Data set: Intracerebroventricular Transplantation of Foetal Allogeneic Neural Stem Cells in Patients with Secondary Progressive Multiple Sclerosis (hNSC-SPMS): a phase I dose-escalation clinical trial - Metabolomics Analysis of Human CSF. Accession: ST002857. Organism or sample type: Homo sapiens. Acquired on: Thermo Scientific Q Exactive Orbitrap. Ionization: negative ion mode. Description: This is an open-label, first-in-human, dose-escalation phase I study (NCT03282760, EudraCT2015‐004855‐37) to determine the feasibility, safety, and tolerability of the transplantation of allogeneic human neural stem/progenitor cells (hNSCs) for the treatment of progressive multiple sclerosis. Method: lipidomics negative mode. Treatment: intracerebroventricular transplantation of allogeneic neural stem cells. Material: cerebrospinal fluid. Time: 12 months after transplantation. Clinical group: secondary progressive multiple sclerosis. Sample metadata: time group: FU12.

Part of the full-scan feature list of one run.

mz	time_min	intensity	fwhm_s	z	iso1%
400.9985	1.26	1.3e4	2	-	-
324.1932	1.26	1.2e4	5	-	-
244.1205	1.26	1.1e4	4	-	-
301.1442	1.26	1.8e4	9	-	-
252.1718	1.26	1.3e4	2	-	-
172.1414	1.26	8.5e3	4	-	-
150.0116	1.27	2.1e4	4	-	-
129.0544	1.27	8.4e3	2	-	-
151.0053	1.28	4.4e4	15	-	-
320.1978	1.28	1.5e4	2	-	-
167.1179	1.28	1.1e4	4	-	-
176.9592	1.28	9.4e3	3	-	-
173.1034	1.28	9.4e3	2	-	-
198.9050	1.28	8.8e3	3	-	-
140.0705	1.28	8.3e4	6	-	-
193.0977	1.28	5.3e4	69	-	-
154.0499	1.28	1.7e4	62	-	-
208.9501	1.28	1.4e4	5	-	-
169.0860	1.28	1.3e4	6	-	-
126.9037	1.28	1.1e4	11	-	-
201.0614	1.29	3.4e4	13	-	-
497.1675	1.29	2.6e4	19	-	-
126.0548	1.29	1.8e4	6	-	-
306.1821	1.29	1.3e4	5	-	-
159.0323	1.29	1.3e4	5	-	-
142.0399	1.29	9.4e3	9	-	-
190.0870	1.29	8.7e3	2	-	-
134.0460	1.30	8.6e3	3	-	-
299.0510	1.30	1.9e4	8	-	-
441.0167	1.30	1.5e4	3	-	-
173.1176	1.30	1.5e4	16	-	-
135.0440	1.30	1.2e4	27	-	-
156.0558	1.30	1.1e4	8	-	-
198.0763	1.30	9.5e3	5	-	-
164.0819	1.31	6.8e4	2	-	-
281.1873	1.31	2.3e4	5	-	-
185.0822	1.31	1.2e4	2	-	-
228.1237	1.32	2.5e4	33	-	-
156.1020	1.32	2.1e4	9	-	-
179.1179	1.32	1.8e4	15	-	-
194.0815	1.32	1.6e4	12	-	-
393.9628	1.32	1.5e4	7	-	-
447.0826	1.32	1.2e4	2	-	-
187.0090	1.32	8.7e4	86	-	-
270.1465	1.32	3.2e4	10	-	-
200.7292	1.32	1.8e4	3	-	-
351.0344	1.32	1.4e4	4	-	-
159.9382	1.32	1.2e4	15	-	-
146.0235	1.32	1.1e4	2	-	-
137.0708	1.33	8.5e4	2	-	-
594.1235	1.33	2.7e4	10	-	-
201.3223	1.33	2.1e4	7	-	-
238.6723	1.34	1.1e5	4	-	-
150.0661	1.34	6.7e4	2	-	-
224.6711	1.34	3.4e4	7	-	-
322.0627	1.34	2.4e4	6	-	-
235.1445	1.34	2.2e4	19	-	-
200.7262	1.34	1.6e4	3	-	-
139.0501	1.34	1.5e4	10	-	-
447.1342	1.34	5.1e4	7	-	-
223.1236	1.34	3.9e4	7	-	-
224.1283	1.34	2.4e4	15	-	-
166.9927	1.34	2.2e4	26	-	-
305.0311	1.34	1.9e4	7	-	-
226.1200	1.34	1.5e4	6	-	-
160.0969	1.34	1.4e4	3	-	-
191.1008	1.34	9.9e3	6	-	-
140.0705	1.35	9.1e4	4	-	-
162.8924	1.35	4.5e4	18	-	-
239.1641	1.35	2.3e4	2	-	-
315.1920	1.35	1.7e4	8	-	-
178.0867	1.35	1.4e4	9	-	-
200.1280	1.35	1.3e4	4	-	-
155.0702	1.35	1.0e4	3	-	-
163.0867	1.36	8.4e4	42	-	-
204.0259	1.36	3.6e4	66	-	-
332.0526	1.36	3.4e4	5	-	-
303.0233	1.36	1.9e4	6	-	-
168.0018	1.36	1.8e4	18	-	-
374.9921	1.36	1.4e4	5	-	-
149.0709	1.36	9.1e4	13	-	-
150.0662	1.36	8.1e4	3	-	-
209.1289	1.36	7.7e4	99	-	-
167.0816	1.36	7.0e4	12	-	-
146.9648	1.36	5.5e4	5	-	-
224.1403	1.36	4.2e4	95	-	-
278.1507	1.36	2.3e4	19	-	-
231.1340	1.36	2.0e4	17	-	-
157.0609	1.36	2.0e4	5	-	-
171.0767	1.36	1.7e4	8	-	-
185.1285	1.36	1.4e4	11	-	-
141.0522	1.36	9.8e3	7	-	-
137.0708	1.37	1.0e5	6	-	-
153.1022	1.37	9.1e4	13	1	15
181.0975	1.37	8.3e4	38	1	17
164.0819	1.37	8.1e4	6	-	-
143.0451	1.37	7.2e4	5	-	-
157.0972	1.37	6.4e4	70	-	-
211.1084	1.37	5.9e4	112	-	-
157.0346	1.37	4.5e4	15	-	-
